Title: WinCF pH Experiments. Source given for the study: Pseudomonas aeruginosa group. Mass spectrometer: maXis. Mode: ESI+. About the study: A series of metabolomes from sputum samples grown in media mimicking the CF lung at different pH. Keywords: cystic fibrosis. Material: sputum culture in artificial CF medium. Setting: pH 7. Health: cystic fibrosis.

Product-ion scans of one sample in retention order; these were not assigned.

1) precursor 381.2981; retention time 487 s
105.070, 87 | 107.091, 78 | 113.080, 76 | 118.920, 86 | 131.095, 62 | 139.074, 82 | 172.076, 63 | 177.040, 72
193.201, 82 | 204.197, 73 | 211.146, 77 | 243.093, 82 | 246.146, 71 | 249.171, 95 | 258.110, 73 | 260.104, 82
264.259, 63 | 301.181, 85 | 321.208, 67 | 338.393, 69 | 339.223, 100 | 360.250, 60

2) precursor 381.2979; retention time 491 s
96.101, 41 | 109.118, 67 | 117.091, 55 | 127.134, 48 | 135.118, 40 | 143.073, 52 | 149.132, 100 | 159.024, 44
161.034, 51 | 172.069, 40 | 173.085, 55 | 185.053, 39 | 203.103, 49 | 228.132, 50 | 229.197, 57 | 252.268, 54
287.228, 43 | 335.249, 48 | 337.009, 40 | 337.111, 40 | 337.206, 45 | 340.220, 39

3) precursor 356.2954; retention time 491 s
93.072, 13 | 95.087, 12 | 101.091, 9 | 103.077, 9 | 109.101, 14 | 111.087, 13 | 123.116, 10 | 137.133, 12
143.002, 10 | 165.022, 9 | 179.093, 9 | 184.072, 16 | 196.244, 12 | 210.100, 9 | 239.216, 9 | 256.176, 9
265.278, 9 | 291.169, 9 | 295.155, 11 | 300.920, 10 | 333.250, 16 | 356.294, 100

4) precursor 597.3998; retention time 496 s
112.094, 8 | 126.979, 10 | 133.085, 9 | 146.099, 8 | 163.114, 29 | 175.112, 9 | 177.110, 8 | 214.144, 8
218.950, 9 | 219.174, 100 | 220.181, 21 | 221.185, 10 | 236.091, 8 | 237.107, 9 | 241.049, 9 | 252.129, 9
298.215, 9 | 299.156, 11 | 321.158, 8 | 327.225, 10 | 341.016, 13 | 345.269, 9

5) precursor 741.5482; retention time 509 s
145.118, 12 | 146.980, 12 | 149.020, 17 | 177.111, 13 | 184.075, 17 | 204.087, 12 | 308.253, 11 | 334.303, 11
365.259, 11 | 385.237, 13 | 389.298, 11 | 558.490, 11 | 600.548, 11 | 601.514, 24 | 603.538, 100 | 604.533, 45
607.746, 11 | 682.206, 12 | 682.482, 43 | 684.480, 11 | 733.555, 12 | 741.556, 33

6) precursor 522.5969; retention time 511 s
95.095, 18 | 98.985, 12 | 123.120, 11 | 125.098, 15 | 132.108, 10 | 133.083, 18 | 135.001, 13 | 155.016, 12
170.152, 11 | 184.070, 14 | 254.255, 11 | 298.312, 10 | 315.191, 10 | 341.990, 16 | 375.388, 16 | 377.270, 15
377.301, 12 | 385.222, 13 | 479.287, 11 | 479.383, 12 | 506.555, 13 | 522.599, 100

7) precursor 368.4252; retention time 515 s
95.084, 8 | 105.075, 7 | 106.069, 6 | 109.103, 8 | 121.106, 10 | 123.117, 16 | 126.000, 7 | 141.133, 10
144.098, 12 | 144.119, 7 | 145.103, 17 | 173.134, 7 | 179.175, 9 | 184.072, 8 | 191.178, 7 | 193.154, 7
194.233, 7 | 217.062, 9 | 256.265, 9 | 264.265, 8 | 324.333, 9 | 368.425, 100

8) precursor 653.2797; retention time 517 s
90.992, 29 | 197.005, 18 | 210.062, 19 | 212.092, 20 | 252.266, 34 | 264.269, 83 | 283.320, 19 | 311.087, 18
329.102, 30 | 339.290, 20 | 340.227, 18 | 358.212, 18 | 409.072, 34 | 485.088, 20 | 486.095, 20 | 541.158, 70
542.161, 25 | 597.222, 100 | 598.224, 36 | 604.591, 21 | 636.623, 24 | 653.280, 70

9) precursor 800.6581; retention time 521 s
169.192, 12 | 184.072, 100 | 184.110, 13 | 244.189, 14 | 247.245, 12 | 264.266, 62 | 265.239, 13 | 265.273, 19
282.282, 12 | 339.689, 12 | 401.340, 15 | 402.344, 14 | 591.585, 17 | 602.590, 57 | 603.581, 16 | 620.601, 39
621.485, 14 | 621.598, 19 | 745.483, 13 | 746.467, 15 | 782.678, 13 | 783.645, 15

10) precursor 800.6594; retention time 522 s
184.074, 100 | 185.080, 11 | 253.289, 11 | 264.267, 54 | 265.275, 23 | 282.284, 18 | 323.099, 11 | 356.361, 14
399.245, 18 | 401.341, 12 | 483.417, 12 | 590.582, 11 | 591.588, 12 | 602.590, 26 | 603.593, 37 | 604.594, 11
620.606, 25 | 621.603, 19 | 682.467, 15 | 745.476, 15 | 782.636, 12 | 783.649, 12

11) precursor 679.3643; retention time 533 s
184.076, 15 | 193.043, 10 | 215.144, 19 | 223.054, 12 | 241.193, 12 | 243.175, 12 | 271.206, 37 | 272.208, 12
279.116, 34 | 335.178, 27 | 336.179, 28 | 453.124, 11 | 509.185, 100 | 509.303, 11 | 510.188, 31 | 565.246, 55
566.253, 21 | 621.311, 44 | 622.314, 12 | 643.296, 30 | 675.518, 11 | 676.510, 12

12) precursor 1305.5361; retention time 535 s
621.317, 18 | 624.333, 11 | 634.601, 13 | 645.221, 11 | 645.292, 12 | 679.361, 54 | 679.493, 19 | 680.369, 87
681.371, 32 | 682.371, 11 | 683.241, 18 | 684.669, 12 | 685.249, 100 | 686.262, 37 | 687.244, 59 | 687.324, 12
687.471, 18 | 687.554, 20 | 688.239, 17 | 689.280, 11 | 1190.929, 11 | 1303.542, 15

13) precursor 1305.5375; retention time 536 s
417.155, 12 | 568.176, 15 | 679.359, 35 | 680.364, 39 | 683.242, 25 | 683.382, 14 | 684.219, 16 | 684.435, 19
685.245, 100 | 685.402, 13 | 685.458, 11 | 686.260, 30 | 687.250, 65 | 687.473, 14 | 688.245, 13 | 689.483, 11
690.645, 12 | 727.607, 12 | 1173.984, 13 | 1180.696, 12 | 1303.553, 14 | 1305.550, 14

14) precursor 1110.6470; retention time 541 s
123.116, 14 | 314.250, 14 | 364.849, 14 | 465.407, 15 | 473.318, 100 | 473.417, 15 | 474.320, 43 | 475.330, 34
485.390, 13 | 487.348, 14 | 487.376, 14 | 488.379, 14 | 489.337, 13 | 490.373, 14 | 494.359, 20 | 495.303, 57
577.544, 13 | 593.977, 17 | 621.310, 31 | 623.310, 18 | 643.296, 22 | 989.773, 14

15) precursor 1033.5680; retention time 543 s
109.098, 10 | 127.110, 10 | 205.087, 7 | 352.326, 10 | 393.377, 9 | 410.366, 7 | 411.384, 10 | 412.315, 10
412.375, 23 | 413.265, 100 | 413.330, 21 | 413.381, 11 | 414.268, 29 | 415.273, 9 | 621.305, 24 | 622.319, 11
623.310, 12 | 643.290, 65 | 644.296, 11 | 644.385, 8 | 645.286, 8 | 659.379, 7

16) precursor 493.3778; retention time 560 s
109.122, 12 | 133.103, 23 | 135.007, 12 | 187.149, 12 | 249.077, 12 | 255.286, 12 | 273.187, 13 | 292.133, 12
323.324, 13 | 359.349, 13 | 375.330, 12 | 401.141, 13 | 405.276, 12 | 405.327, 100 | 406.326, 41 | 433.072, 17
433.322, 75 | 433.401, 13 | 434.323, 51 | 451.329, 57 | 452.343, 15 | 453.406, 24

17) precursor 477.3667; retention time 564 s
48.009, 68 | 111.076, 55 | 111.119, 50 | 116.136, 45 | 116.151, 46 | 124.087, 100 | 133.083, 47 | 141.076, 52
146.092, 67 | 171.014, 59 | 209.072, 48 | 223.113, 45 | 256.266, 92 | 284.297, 79 | 311.121, 54 | 347.259, 51
377.258, 57 | 403.357, 49 | 429.336, 47 | 431.326, 47 | 456.228, 54 | 475.378, 80

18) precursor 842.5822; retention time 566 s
184.075, 48 | 204.081, 14 | 218.985, 12 | 219.050, 12 | 219.174, 100 | 219.915, 20 | 220.177, 47 | 221.120, 13
235.212, 13 | 342.313, 12 | 361.307, 13 | 440.408, 13 | 441.300, 16 | 442.312, 13 | 468.383, 16 | 575.495, 17
595.339, 15 | 682.678, 12 | 780.538, 13 | 838.558, 12 | 840.493, 13 | 842.592, 12

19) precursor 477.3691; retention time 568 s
69.890, 29 | 124.040, 30 | 139.074, 33 | 161.135, 35 | 166.088, 31 | 175.062, 34 | 181.113, 30 | 220.187, 50
237.124, 37 | 241.105, 30 | 256.264, 100 | 270.320, 30 | 275.875, 29 | 283.260, 28 | 284.298, 33 | 334.361, 35
337.168, 31 | 353.155, 29 | 439.191, 29 | 461.385, 33 | 475.341, 37 | 475.441, 29

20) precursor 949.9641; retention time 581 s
99.082, 4 | 145.106, 4 | 152.062, 5 | 166.817, 4 | 177.109, 4 | 260.169, 4 | 299.130, 4 | 340.309, 6
420.263, 4 | 441.189, 4 | 466.536, 33 | 467.535, 20 | 468.536, 4 | 470.366, 4 | 482.528, 8 | 483.523, 6
510.562, 100 | 511.565, 42 | 512.031, 4 | 738.546, 5 | 780.549, 5 | 781.536, 4

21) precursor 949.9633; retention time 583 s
175.030, 4 | 187.062, 4 | 264.263, 4 | 281.139, 4 | 363.320, 4 | 455.660, 4 | 466.535, 100 | 467.538, 51
468.546, 11 | 469.323, 8 | 469.546, 4 | 470.377, 4 | 473.379, 6 | 474.408, 4 | 482.526, 7 | 483.537, 6
502.597, 4 | 505.415, 4 | 510.560, 33 | 511.560, 14 | 511.607, 7 | 512.567, 4

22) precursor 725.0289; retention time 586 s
115.115, 18 | 120.964, 13 | 173.155, 22 | 214.156, 16 | 231.188, 22 | 243.176, 23 | 246.148, 21 | 260.159, 18
272.197, 13 | 272.703, 14 | 287.992, 15 | 289.236, 13 | 343.233, 14 | 423.073, 14 | 466.534, 100 | 467.538, 38
482.521, 24 | 510.565, 38 | 511.570, 21 | 675.946, 13 | 683.240, 13 | 722.661, 68

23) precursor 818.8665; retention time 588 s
164.016, 10 | 184.073, 18 | 265.304, 8 | 281.319, 10 | 321.222, 8 | 351.245, 7 | 369.186, 7 | 448.167, 8
461.431, 7 | 466.534, 100 | 467.534, 34 | 468.335, 8 | 468.540, 18 | 480.512, 10 | 482.527, 38 | 483.533, 13
510.564, 10 | 511.565, 9 | 538.591, 8 | 538.666, 8 | 669.554, 7 | 762.499, 7

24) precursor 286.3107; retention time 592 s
109.102, 12 | 113.057, 8 | 121.104, 8 | 146.058, 12 | 147.067, 11 | 148.090, 8 | 163.986, 7 | 172.090, 8
174.103, 11 | 175.063, 100 | 175.107, 9 | 176.070, 12 | 186.051, 13 | 188.071, 19 | 189.079, 18 | 198.114, 8
199.063, 8 | 201.127, 8 | 202.089, 14 | 203.103, 9 | 204.126, 9 | 216.115, 8

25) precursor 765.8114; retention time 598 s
164.009, 15 | 167.143, 8 | 260.164, 11 | 284.168, 11 | 286.179, 72 | 287.183, 27 | 288.196, 59 | 289.200, 11
341.305, 15 | 341.364, 8 | 466.539, 18 | 480.514, 100 | 481.522, 27 | 482.524, 19 | 483.542, 10 | 484.538, 9
510.562, 13 | 623.503, 13 | 625.523, 10 | 627.533, 51 | 628.543, 17 | 763.496, 9

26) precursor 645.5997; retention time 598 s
105.072, 28 | 124.087, 53 | 138.091, 17 | 158.077, 19 | 165.115, 26 | 166.098, 100 | 167.104, 23 | 168.118, 19
238.148, 19 | 243.118, 17 | 247.127, 19 | 258.277, 18 | 262.273, 22 | 277.214, 19 | 351.208, 17 | 466.527, 21
499.327, 18 | 507.355, 28 | 530.414, 22 | 630.504, 25 | 642.595, 18 | 645.594, 44

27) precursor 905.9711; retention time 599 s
144.117, 4 | 237.219, 4 | 285.243, 5 | 292.226, 4 | 312.262, 4 | 339.286, 7 | 424.410, 5 | 426.467, 100
427.471, 28 | 428.470, 7 | 429.499, 4 | 466.536, 4 | 480.508, 5 | 482.528, 13 | 483.537, 8 | 510.246, 4
510.562, 18 | 511.561, 11 | 539.588, 6 | 546.529, 5 | 549.495, 5 | 550.502, 4

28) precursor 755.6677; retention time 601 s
173.159, 2 | 184.074, 100 | 185.075, 3 | 195.010, 2 | 203.176, 2 | 257.964, 2 | 260.163, 4 | 274.180, 13
275.766, 2 | 276.160, 31 | 277.162, 11 | 299.298, 3 | 313.277, 4 | 333.283, 2 | 361.319, 2 | 466.530, 3
483.539, 4 | 502.522, 2 | 510.558, 3 | 750.868, 2 | 753.566, 4 | 753.648, 2

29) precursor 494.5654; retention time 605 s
109.116, 11 | 120.990, 13 | 167.035, 13 | 200.882, 13 | 209.075, 13 | 211.179, 16 | 214.252, 11 | 233.083, 15
284.288, 12 | 286.180, 11 | 315.131, 10 | 383.212, 14 | 388.322, 10 | 446.209, 12 | 455.354, 11 | 461.440, 18
475.505, 10 | 477.444, 12 | 480.522, 14 | 492.232, 12 | 492.551, 65 | 494.561, 100

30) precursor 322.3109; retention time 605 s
110.080, 10 | 124.091, 11 | 126.098, 13 | 133.083, 9 | 141.005, 15 | 157.054, 9 | 172.077, 11 | 173.132, 13
195.159, 11 | 202.115, 12 | 229.754, 15 | 234.101, 10 | 236.082, 10 | 264.108, 8 | 278.145, 10 | 279.160, 11
281.153, 9 | 282.314, 11 | 299.965, 9 | 302.252, 8 | 320.174, 11 | 322.312, 100

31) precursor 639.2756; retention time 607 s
105.068, 10 | 147.115, 15 | 159.080, 11 | 209.072, 10 | 215.144, 25 | 223.051, 29 | 231.172, 10 | 243.176, 9
260.162, 16 | 264.270, 16 | 271.205, 53 | 272.207, 14 | 279.116, 100 | 280.117, 25 | 335.177, 40 | 336.179, 16
339.002, 10 | 395.050, 15 | 451.123, 12 | 453.119, 9 | 509.191, 11 | 639.275, 15

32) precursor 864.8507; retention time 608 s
117.089, 8 | 140.065, 8 | 241.145, 10 | 244.127, 9 | 260.161, 10 | 261.231, 11 | 321.159, 8 | 372.402, 9
382.139, 9 | 383.333, 11 | 384.337, 12 | 426.463, 8 | 480.550, 9 | 481.557, 8 | 482.526, 100 | 483.348, 8
483.533, 39 | 484.540, 8 | 510.564, 17 | 511.561, 11 | 532.466, 10 | 766.317, 10

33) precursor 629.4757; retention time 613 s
149.045, 10 | 152.070, 8 | 162.992, 8 | 177.112, 9 | 206.899, 9 | 261.128, 8 | 279.246, 11 | 296.358, 8
301.209, 8 | 311.248, 9 | 313.275, 12 | 314.285, 10 | 317.205, 24 | 319.228, 8 | 335.259, 8 | 371.405, 8
375.365, 8 | 506.527, 9 | 524.211, 8 | 569.423, 9 | 627.540, 12 | 629.478, 100

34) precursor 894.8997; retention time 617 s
184.080, 3 | 206.137, 3 | 213.069, 3 | 215.143, 3 | 233.180, 3 | 260.166, 3 | 276.152, 3 | 288.212, 3
382.402, 6 | 382.432, 3 | 482.531, 11 | 483.536, 4 | 484.575, 3 | 510.561, 100 | 510.617, 6 | 510.716, 3
511.300, 3 | 511.564, 36 | 512.571, 8 | 616.623, 3 | 760.512, 3 | 781.548, 4

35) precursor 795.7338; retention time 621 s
205.099, 7 | 240.879, 9 | 258.153, 7 | 260.164, 100 | 261.171, 21 | 303.040, 7 | 349.284, 8 | 363.169, 6
385.011, 7 | 458.341, 6 | 482.527, 8 | 483.526, 10 | 494.560, 11 | 495.572, 10 | 510.564, 13 | 511.563, 8
524.576, 7 | 537.567, 9 | 538.399, 7 | 539.599, 8 | 655.570, 7 | 725.547, 6

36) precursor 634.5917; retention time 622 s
124.090, 14 | 137.133, 14 | 193.005, 14 | 249.224, 17 | 255.149, 16 | 264.271, 41 | 293.208, 16 | 301.223, 14
312.279, 16 | 322.346, 14 | 334.358, 18 | 337.283, 16 | 369.324, 18 | 391.289, 16 | 398.407, 15 | 494.568, 22
510.558, 20 | 563.452, 15 | 589.485, 14 | 630.476, 17 | 632.492, 17 | 634.594, 100

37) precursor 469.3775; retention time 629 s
133.099, 10 | 149.113, 12 | 158.965, 11 | 159.015, 11 | 193.123, 13 | 198.220, 13 | 208.039, 11 | 216.015, 13
221.013, 10 | 227.259, 10 | 242.152, 12 | 242.288, 11 | 255.273, 12 | 260.174, 11 | 285.885, 13 | 287.176, 43
295.188, 11 | 353.170, 13 | 427.312, 12 | 466.534, 100 | 467.541, 75 | 469.379, 13

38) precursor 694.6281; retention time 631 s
98.105, 11 | 161.128, 9 | 179.186, 9 | 260.166, 9 | 275.120, 8 | 306.222, 8 | 310.274, 9 | 314.296, 10
405.357, 8 | 418.362, 8 | 445.777, 10 | 484.530, 8 | 488.342, 9 | 494.566, 51 | 494.657, 8 | 495.574, 19
510.567, 14 | 511.572, 12 | 576.491, 8 | 577.510, 8 | 650.215, 13 | 694.628, 100

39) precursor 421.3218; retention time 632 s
124.086, 10 | 148.934, 9 | 153.086, 10 | 169.096, 13 | 175.173, 10 | 191.025, 9 | 207.091, 13 | 211.092, 12
211.115, 11 | 217.086, 9 | 224.092, 22 | 242.942, 9 | 270.284, 10 | 305.138, 11 | 327.150, 9 | 328.139, 11
331.305, 12 | 336.370, 9 | 375.254, 11 | 379.207, 12 | 419.393, 17 | 421.321, 100

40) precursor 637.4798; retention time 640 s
135.113, 17 | 205.199, 18 | 213.121, 18 | 229.007, 22 | 255.117, 17 | 255.289, 17 | 260.903, 19 | 263.239, 19
264.269, 16 | 267.101, 16 | 269.083, 16 | 279.116, 17 | 310.312, 17 | 336.356, 24 | 337.270, 19 | 339.289, 36
359.249, 27 | 435.422, 19 | 510.557, 19 | 545.419, 18 | 602.502, 18 | 637.480, 100

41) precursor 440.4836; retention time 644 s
97.100, 13 | 111.119, 9 | 170.155, 9 | 186.218, 10 | 198.131, 9 | 198.219, 25 | 202.218, 10 | 212.242, 16
218.130, 8 | 226.255, 18 | 230.248, 10 | 236.969, 10 | 241.270, 8 | 244.264, 11 | 263.127, 9 | 268.300, 22
269.305, 17 | 282.322, 8 | 422.472, 21 | 423.476, 14 | 424.479, 8 | 440.487, 100

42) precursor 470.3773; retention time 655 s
78.090, 6 | 97.103, 8 | 104.976, 6 | 114.097, 7 | 132.100, 8 | 194.823, 7 | 211.045, 9 | 215.139, 6
217.077, 6 | 260.164, 6 | 267.162, 8 | 272.966, 6 | 287.203, 7 | 293.990, 7 | 369.195, 7 | 384.352, 7
389.376, 6 | 412.441, 7 | 424.444, 7 | 427.279, 7 | 468.537, 6 | 470.378, 100

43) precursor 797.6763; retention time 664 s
62.893, 4 | 130.099, 9 | 130.156, 8 | 132.102, 8 | 134.075, 3 | 136.080, 3 | 137.108, 11 | 138.102, 5
177.114, 5 | 259.153, 4 | 260.165, 100 | 261.168, 26 | 262.175, 6 | 264.267, 7 | 415.270, 4 | 521.512, 4
561.556, 4 | 578.546, 3 | 608.417, 4 | 663.460, 7 | 664.523, 5 | 795.852, 4

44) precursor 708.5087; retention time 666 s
166.126, 14 | 167.109, 13 | 168.079, 12 | 184.073, 15 | 286.230, 12 | 289.204, 13 | 461.479, 16 | 462.481, 16
495.563, 15 | 496.269, 14 | 517.522, 12 | 551.329, 58 | 552.350, 17 | 607.389, 100 | 608.391, 27 | 609.389, 23
639.496, 20 | 640.495, 13 | 663.451, 93 | 664.455, 55 | 665.451, 16 | 706.683, 18

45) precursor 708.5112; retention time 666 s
175.038, 14 | 175.157, 17 | 184.076, 19 | 191.107, 21 | 328.222, 15 | 334.194, 16 | 364.743, 17 | 391.175, 15
495.270, 32 | 551.330, 59 | 552.334, 18 | 555.406, 16 | 591.528, 17 | 607.396, 93 | 608.393, 50 | 609.392, 21
639.496, 39 | 640.496, 31 | 641.503, 14 | 663.455, 100 | 664.459, 30 | 665.476, 18

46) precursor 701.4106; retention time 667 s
128.151, 12 | 162.998, 13 | 166.097, 10 | 184.074, 100 | 186.114, 15 | 279.326, 14 | 326.316, 10 | 345.170, 11
417.216, 12 | 420.340, 14 | 561.520, 18 | 607.390, 18 | 633.507, 10 | 633.620, 13 | 634.499, 10 | 645.579, 15
656.544, 11 | 685.431, 17 | 686.446, 13 | 698.634, 13 | 699.580, 17 | 701.408, 37

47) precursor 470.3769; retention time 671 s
124.084, 11 | 151.095, 9 | 175.109, 8 | 179.138, 9 | 206.902, 8 | 220.180, 8 | 249.061, 16 | 287.197, 9
297.069, 11 | 311.202, 10 | 329.237, 11 | 334.208, 10 | 367.305, 8 | 369.255, 8 | 402.148, 11 | 425.420, 9
428.122, 9 | 429.394, 9 | 451.455, 11 | 451.514, 8 | 467.548, 11 | 470.377, 100

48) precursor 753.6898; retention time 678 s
56.897, 6 | 133.088, 5 | 134.094, 6 | 135.004, 6 | 146.985, 5 | 208.134, 6 | 213.148, 6 | 215.149, 5
257.304, 6 | 260.114, 6 | 260.167, 100 | 261.169, 18 | 265.169, 5 | 276.163, 5 | 369.356, 7 | 387.294, 6
494.530, 6 | 495.532, 8 | 508.591, 7 | 686.608, 11 | 687.613, 8 | 708.597, 6

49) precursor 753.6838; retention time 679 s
68.099, 4 | 133.089, 5 | 145.113, 4 | 163.000, 5 | 177.087, 5 | 184.076, 5 | 200.975, 4 | 226.945, 6
258.145, 5 | 260.164, 100 | 261.168, 18 | 264.227, 4 | 271.242, 4 | 291.230, 5 | 311.286, 6 | 313.260, 5
341.163, 4 | 362.786, 5 | 415.349, 4 | 494.527, 11 | 495.521, 4 | 537.574, 5

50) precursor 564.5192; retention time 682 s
125.926, 15 | 133.084, 28 | 166.101, 22 | 195.119, 36 | 216.088, 17 | 222.031, 14 | 237.240, 14 | 260.162, 17
282.321, 51 | 321.240, 16 | 506.573, 31 | 508.584, 17 | 515.409, 15 | 520.585, 36 | 521.584, 40 | 522.562, 24
530.202, 17 | 548.577, 16 | 562.419, 14 | 562.518, 36 | 562.575, 21 | 564.516, 100

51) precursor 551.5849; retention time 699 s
123.118, 11 | 251.964, 13 | 252.269, 19 | 264.271, 40 | 265.269, 22 | 268.297, 27 | 278.807, 11 | 282.279, 18
282.317, 33 | 283.279, 11 | 283.834, 12 | 284.295, 21 | 292.241, 11 | 299.066, 15 | 300.286, 16 | 492.548, 100
492.663, 12 | 493.549, 63 | 494.553, 12 | 534.563, 15 | 536.571, 12 | 549.706, 12

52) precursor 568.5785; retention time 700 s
130.093, 10 | 254.105, 9 | 264.269, 100 | 265.275, 29 | 266.269, 19 | 269.298, 10 | 282.279, 43 | 282.317, 24
292.292, 17 | 298.297, 11 | 312.282, 11 | 380.349, 11 | 454.502, 11 | 507.573, 13 | 520.572, 25 | 564.466, 10
565.470, 15 | 565.521, 26 | 565.761, 10 | 566.484, 22 | 566.559, 17 | 568.579, 46

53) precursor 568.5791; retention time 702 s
124.093, 12 | 217.130, 12 | 236.280, 11 | 263.307, 12 | 264.205, 12 | 264.268, 100 | 264.324, 11 | 265.273, 30
282.276, 20 | 282.313, 18 | 283.283, 13 | 283.322, 14 | 286.319, 11 | 299.277, 11 | 328.344, 11 | 335.092, 11
520.584, 30 | 565.512, 39 | 566.508, 14 | 566.574, 16 | 566.634, 13 | 568.583, 42

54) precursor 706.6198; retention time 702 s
117.095, 12 | 124.088, 21 | 127.147, 14 | 130.084, 12 | 144.126, 12 | 177.106, 12 | 184.072, 34 | 207.031, 12
255.232, 100 | 256.240, 13 | 283.262, 58 | 406.362, 12 | 454.499, 20 | 522.599, 31 | 524.584, 19 | 577.522, 11
641.514, 29 | 641.606, 13 | 642.524, 17 | 645.548, 11 | 667.242, 17 | 703.606, 11

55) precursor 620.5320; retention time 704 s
122.090, 44 | 133.082, 67 | 254.286, 46 | 255.291, 61 | 264.273, 44 | 268.300, 43 | 282.327, 54 | 300.299, 48
338.306, 100 | 340.289, 42 | 341.296, 58 | 356.310, 42 | 364.290, 46 | 386.260, 42 | 454.493, 49 | 466.530, 44
539.995, 51 | 604.618, 43 | 617.459, 46 | 617.509, 56 | 618.599, 94 | 620.530, 42

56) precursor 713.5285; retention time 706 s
124.893, 12 | 174.111, 12 | 233.180, 11 | 259.162, 11 | 283.166, 11 | 327.225, 10 | 334.270, 11 | 427.349, 10
455.502, 10 | 522.594, 16 | 523.600, 15 | 526.862, 15 | 575.493, 16 | 589.482, 22 | 630.371, 11 | 645.544, 100
646.543, 72 | 647.545, 15 | 710.571, 10 | 710.618, 10 | 711.427, 11 | 711.618, 14

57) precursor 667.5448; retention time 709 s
109.106, 12 | 131.079, 13 | 247.240, 13 | 252.270, 20 | 252.299, 14 | 257.234, 12 | 260.174, 12 | 263.261, 13
264.268, 93 | 284.270, 12 | 292.309, 12 | 297.281, 19 | 309.276, 13 | 341.303, 14 | 413.395, 12 | 454.495, 32
537.260, 12 | 613.521, 12 | 664.582, 13 | 665.358, 13 | 665.450, 14 | 667.551, 100

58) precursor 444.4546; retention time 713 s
109.100, 15 | 137.133, 11 | 149.130, 10 | 165.011, 9 | 210.226, 19 | 223.176, 13 | 254.293, 12 | 269.122, 16
295.216, 12 | 303.019, 14 | 316.162, 11 | 374.398, 11 | 387.191, 10 | 398.132, 10 | 398.196, 15 | 399.236, 11
401.296, 17 | 409.408, 9 | 413.201, 10 | 442.324, 23 | 442.358, 10 | 444.457, 100

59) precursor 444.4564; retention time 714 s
124.084, 11 | 133.103, 13 | 135.094, 8 | 172.071, 8 | 201.026, 10 | 209.112, 10 | 221.164, 8 | 238.108, 15
260.168, 9 | 261.131, 10 | 309.178, 13 | 330.212, 8 | 333.257, 8 | 344.247, 9 | 385.214, 14 | 398.915, 11
400.747, 7 | 401.296, 8 | 410.410, 12 | 425.404, 10 | 432.944, 14 | 444.459, 100

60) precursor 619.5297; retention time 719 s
124.086, 14 | 149.028, 17 | 166.096, 74 | 167.102, 18 | 175.125, 16 | 229.085, 18 | 231.024, 15 | 254.284, 17
255.233, 100 | 256.237, 17 | 264.272, 35 | 282.311, 29 | 283.260, 47 | 309.165, 16 | 325.132, 16 | 335.267, 15
363.299, 16 | 393.282, 16 | 405.336, 16 | 523.601, 20 | 617.592, 28 | 619.524, 25

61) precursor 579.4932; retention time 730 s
111.118, 7 | 124.090, 9 | 141.104, 7 | 186.181, 7 | 191.057, 7 | 213.074, 9 | 270.320, 7 | 286.177, 7
295.300, 7 | 307.310, 7 | 315.310, 7 | 331.220, 8 | 338.202, 8 | 338.268, 7 | 362.354, 7 | 506.314, 8
520.580, 12 | 522.602, 12 | 523.517, 8 | 576.434, 7 | 577.471, 9 | 579.496, 100

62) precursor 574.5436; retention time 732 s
96.082, 11 | 135.109, 9 | 137.129, 9 | 151.101, 11 | 166.099, 11 | 183.898, 8 | 203.120, 9 | 208.892, 9
233.166, 9 | 255.232, 100 | 256.237, 9 | 269.253, 8 | 283.262, 34 | 284.171, 12 | 301.210, 8 | 302.149, 9
305.250, 8 | 389.303, 9 | 508.489, 8 | 516.517, 8 | 572.326, 9 | 572.535, 14

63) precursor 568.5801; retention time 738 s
112.896, 12 | 118.922, 12 | 121.100, 14 | 124.086, 10 | 150.027, 11 | 156.170, 11 | 191.107, 11 | 212.205, 13
221.013, 11 | 252.274, 16 | 254.289, 10 | 264.267, 100 | 265.271, 19 | 273.006, 11 | 282.277, 22 | 286.190, 12
302.196, 12 | 327.224, 13 | 368.209, 11 | 454.495, 11 | 499.144, 11 | 568.577, 84
